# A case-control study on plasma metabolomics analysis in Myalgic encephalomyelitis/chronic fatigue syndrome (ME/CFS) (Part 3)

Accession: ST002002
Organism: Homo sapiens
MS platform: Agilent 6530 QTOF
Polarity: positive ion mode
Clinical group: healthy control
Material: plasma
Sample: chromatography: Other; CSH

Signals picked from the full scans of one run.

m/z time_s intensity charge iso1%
362.325 182 1.9e5 1 25
327.288 182 5.3e4 - -
711.573 182 5.2e4 1 49
366.263 182 3.4e4 - -
714.604 182 2.9e4 1 46
522.879 182 2.0e4 1 31
713.594 182 1.3e4 - -
741.613 182 1.2e4 1 55
380.278 182 9.7e3 - -
532.900 182 1.4e4 1 42
389.335 182 9.9e3 - -
623.451 185 1.4e4 2 61
225.208 185 9.0e4 1 15
239.223 185 3.1e4 1 19
425.196 185 2.1e4 - -
565.944 185 1.9e4 1 28
601.435 185 1.1e4 2 65
211.193 186 8.7e4 1 16
439.213 186 1.6e4 - -
579.425 186 1.0e4 2 64
557.411 187 1.1e4 - -
500.430 187 4.7e4 1 31
535.398 187 1.1e4 1 20
535.908 187 9.5e3 - -
301.141 188 1.6e4 - -
381.299 189 5.3e5 1 26
443.347 189 1.5e5 1 31
399.310 189 1.2e5 1 29
284.294 189 2.2e4 1 18
280.162 189 1.3e4 1 19
300.146 189 9.6e3 - -
371.314 189 9.4e3 1 32
421.292 189 7.2e5 1 25
437.266 189 2.4e4 1 24
546.917 189 2.2e4 - -
236.167 189 1.5e4 - -
479.251 189 1.1e4 1 30
416.336 190 9.3e5 1 25
339.289 190 5.6e4 1 26
413.266 190 2.1e4 1 35
811.567 190 1.3e4 1 65
876.661 190 9.4e3 1 45
832.633 191 1.1e4 1 39
500.430 191 6.0e4 1 36
486.414 191 4.2e4 1 40
561.948 191 2.1e4 - -
458.386 191 1.9e4 - -
472.398 191 1.5e4 1 47
340.393 192 1.3e4 1 21
310.310 193 1.8e4 - -
300.288 194 2.1e4 1 22
576.417 195 4.2e4 1 40
489.313 195 2.1e4 - -
547.925 195 1.4e4 1 38
380.278 195 9.8e3 - -
590.432 195 1.4e4 1 40
359.314 196 1.2e4 - -
562.950 196 9.2e3 - -
725.519 203 1.4e4 2 60
703.506 203 1.6e4 2 74
681.492 204 1.7e4 2 89
659.480 205 1.9e4 2 85
568.426 205 6.4e4 1 42
567.417 205 1.5e4 - -
637.467 206 2.0e4 2 85
566.409 206 1.1e4 - -
391.284 206 5.2e5 1 28
478.388 206 4.6e5 1 33
492.403 206 1.5e5 1 34
803.542 206 1.0e5 1 52
413.265 206 7.8e4 1 26
435.321 206 7.1e4 1 35
149.023 206 4.4e4 1 8
464.373 206 3.2e4 1 38
450.355 206 1.7e4 1 36
261.147 206 1.0e4 - -
615.453 207 2.4e4 2 70
593.441 208 2.5e4 2 63
371.313 208 1.1e4 1 25
571.428 208 2.6e4 2 69
1124.822 208 9.3e3 1 67
549.927 209 4.4e4 - -
549.415 209 2.4e4 1 23
122.061 209 1.3e4 - -
1080.796 209 1.1e4 1 61
338.340 210 2.7e4 1 25
425.444 210 1.1e4 1 28
527.401 210 2.3e4 2 60
439.212 210 1.9e4 - -
1036.768 210 1.1e4 1 68
550.928 211 1.3e4 - -
505.389 211 1.6e4 2 67
992.743 211 1.2e4 1 66
636.460 211 9.8e3 - -
425.196 212 2.2e4 - -
948.717 212 1.5e4 1 55
483.376 212 1.1e4 2 54
904.692 213 1.8e4 1 48
410.470 213 1.5e4 - -
860.665 215 1.7e4 1 52
816.639 216 1.5e4 1 50
772.612 217 1.6e4 1 43
728.586 219 1.3e4 1 48
368.424 219 5.8e4 1 28
312.325 219 1.0e4 - -
684.561 220 1.5e4 1 38
382.378 221 8.9e4 1 35
439.461 221 2.0e4 1 36
413.265 221 1.9e4 1 36
702.212 221 1.0e4 - -
338.341 222 2.8e5 1 25
675.675 222 2.7e5 1 54
360.323 222 7.7e4 1 24
697.658 222 1.1e4 1 52
397.411 222 1.0e4 1 40
411.427 222 9.6e3 1 26
425.445 222 1.9e4 1 37
640.536 222 1.0e4 1 36
122.058 223 1.2e4 - -
471.104 224 2.0e4 1 29
419.315 230 1.5e4 1 34
506.419 230 1.4e4 - -
460.362 231 2.9e4 1 28
544.455 231 1.3e4 - -
122.061 232 1.3e4 - -
568.426 234 1.2e4 1 52
253.239 235 1.4e4 - -
366.369 242 1.3e4 1 26
122.063 242 1.2e4 - -
122.059 247 1.2e4 - -
439.212 248 2.8e4 - -
570.442 249 1.4e4 1 48
675.543 251 5.6e4 1 42
439.377 255 8.9e4 1 31
516.461 255 2.6e4 1 36
703.561 255 9.2e3 1 28
474.414 256 1.7e5 1 33
935.750 256 1.1e5 1 63
558.508 256 9.4e4 1 38
479.374 256 5.6e4 1 32
257.210 256 4.5e4 1 15
501.425 256 4.3e4 - -
530.475 256 2.4e4 1 35
502.435 256 2.2e4 1 25
495.343 256 9.2e3 - -
457.387 256 3.0e4 1 32
701.558 257 8.4e4 1 44
544.492 257 6.4e4 1 35
122.059 259 1.5e4 - -
225.208 263 1.4e5 - -
425.196 263 3.3e4 1 17
754.538 264 9.2e3 1 55
122.063 264 1.0e4 - -
227.205 267 4.9e4 - -
689.558 268 3.6e4 1 47
730.537 269 2.9e4 1 52
122.065 273 1.0e4 - -
756.553 274 4.9e4 1 49
806.568 275 8.0e4 1 53
780.553 275 4.7e4 1 51
212.195 275 2.1e4 - -
239.224 277 4.9e4 - -
213.190 277 4.8e4 1 15
241.221 277 1.8e4 - -
226.211 278 2.1e4 - -
122.062 278 1.1e4 - -
782.569 281 3.0e5 1 50
768.556 281 1.8e4 1 53
122.059 281 1.2e4 - -
512.502 284 2.6e4 - -
513.506 285 9.6e3 - -
744.553 286 6.8e4 1 47
725.556 286 4.3e4 1 44
1406.138 286 1.1e4 1 104
1509.131 287 4.1e4 1 111
376.394 288 2.2e4 1 33
703.573 288 1.4e6 1 45
862.623 288 3.2e4 1 52
1612.128 289 1.0e5 1 105
522.879 289 1.9e4 1 35
1693.121 289 9.3e3 1 102
806.567 290 3.5e6 1 55
627.534 290 2.0e5 1 46
887.562 290 9.4e4 1 52
828.549 290 7.2e4 1 53
904.590 290 3.8e4 1 50
764.559 290 1.7e4 1 52
886.509 290 1.4e4 - -
931.446 290 1.1e4 1 62
236.166 290 9.2e3 - -
770.567 291 2.7e4 1 48
909.544 291 2.2e4 1 62
706.541 291 6.5e4 1 47
369.350 292 2.2e5 1 33
729.589 292 3.4e5 1 50
832.584 292 2.1e5 1 56
776.578 292 1.7e4 1 53
751.569 292 9.7e3 - -
794.570 292 9.7e3 1 45
211.193 293 1.4e5 - -
